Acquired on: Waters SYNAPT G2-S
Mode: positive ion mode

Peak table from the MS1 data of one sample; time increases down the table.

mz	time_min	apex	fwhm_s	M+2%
166.581	11.08	2.0e2	37	-
268.849	11.08	1.8e2	51	-
240.235	11.08	1.8e2	40	-
245.114	11.13	6.3e2	163	-
457.271	11.13	4.7e2	15	-
109.076	11.13	3.6e2	118	-
331.208	11.13	3.4e2	48	-
441.294	11.13	2.9e2	26	-
224.030	11.13	2.5e2	13	-
174.083	11.13	2.0e2	63	-
145.105	11.13	1.6e2	47	-
259.116	11.13	1.6e2	54	-
205.034	11.13	1.6e2	31	-
327.076	11.13	1.5e2	20	-
285.130	11.13	1.2e2	22	-
106.951	11.19	3.7e2	95	-
176.118	11.19	2.0e2	50	-
165.113	11.19	2.0e2	66	-
377.120	11.19	2.0e2	44	-
259.151	11.19	1.6e2	39	-
430.387	11.19	1.3e2	22	-
347.183	11.27	2.6e2	66	-
458.274	11.27	2.5e2	15	-
227.154	11.27	2.3e2	34	-
285.079	11.27	2.0e2	30	-
354.284	11.27	2.0e2	20	-
199.095	11.27	1.1e2	20	-
315.175	11.32	3.7e2	40	-
498.899	11.32	2.5e2	40	-
213.146	11.32	2.1e2	29	-
229.107	11.32	1.6e2	37	-
255.121	11.32	1.5e2	26	-
281.083	11.32	1.2e2	47	-
349.035	11.33	5.3e2	306	-
219.137	11.33	4.1e2	74	-
136.112	11.33	3.3e2	34	-
394.875	11.33	3.2e2	51	-
166.097	11.33	2.9e2	64	-
200.863	11.33	2.9e2	51	-
335.127	11.33	2.4e2	22	-
215.089	11.33	2.2e2	50	-
231.120	11.33	1.9e2	35	-
163.098	11.33	1.8e2	39	-
139.098	11.33	1.7e2	48	-
834.744	11.33	1.2e2	16	-
334.064	11.40	4.6e2	28	-
237.185	11.40	3.0e2	193	-
210.157	11.40	2.6e2	19	-
611.922	11.40	2.6e2	11	-
231.150	11.40	1.8e2	19	-
177.092	11.40	1.7e2	36	-
239.163	11.40	1.0e2	34	-
175.018	11.45	2.0e2	88	-
308.154	11.45	1.7e2	48	-
336.836	11.45	1.3e2	27	-
381.108	11.45	1.1e2	29	-
111.081	11.45	1.0e2	43	-
123.091	11.51	4.0e2	34	-
375.214	11.51	3.4e2	157	-
243.119	11.51	2.4e2	74	-
291.155	11.51	2.4e2	18	-
225.043	11.51	2.3e2	31	-
239.124	11.51	1.5e2	23	-
333.093	11.51	1.3e2	23	-
361.152	11.51	1.0e2	27	-
209.078	11.51	8.9e1	21	-
125.107	11.58	4.6e2	41	-
175.133	11.58	3.2e2	18	-
216.920	11.58	2.7e2	50	-
315.135	11.58	2.4e2	31	-
249.219	11.58	2.3e2	23	-
121.039	11.58	1.7e2	82	-
149.084	11.58	1.3e2	26	-
241.234	11.58	8.1e1	26	-
367.152	11.64	2.7e2	24	-
313.090	11.64	2.7e2	30	-
247.165	11.64	2.2e2	36	-
182.059	11.64	1.7e2	23	-
359.203	11.64	1.1e2	32	-
173.078	11.70	1.4e3	313	-
209.190	11.70	9.3e2	156	-
132.077	11.70	2.2e2	63	-
141.092	11.70	2.1e2	28	-
136.086	11.70	1.5e2	33	-
235.169	11.76	7.0e2	129	-
273.167	11.76	6.7e2	222	-
293.173	11.76	1.6e2	117	-
326.888	11.76	1.5e2	62	-
300.164	11.76	1.4e2	60	-
251.130	11.76	1.2e2	13	-
335.058	11.79	3.1e2	45	-
436.858	11.79	2.2e2	85	-
274.873	11.79	1.6e2	28	-
156.077	11.85	9.8e2	184	-
224.029	11.85	2.8e2	45	-
317.127	11.85	2.7e2	17	-
218.108	11.85	1.8e2	46	-
250.868	11.85	1.7e2	27	-
125.071	11.85	1.6e2	105	-
352.892	11.85	1.5e2	30	-
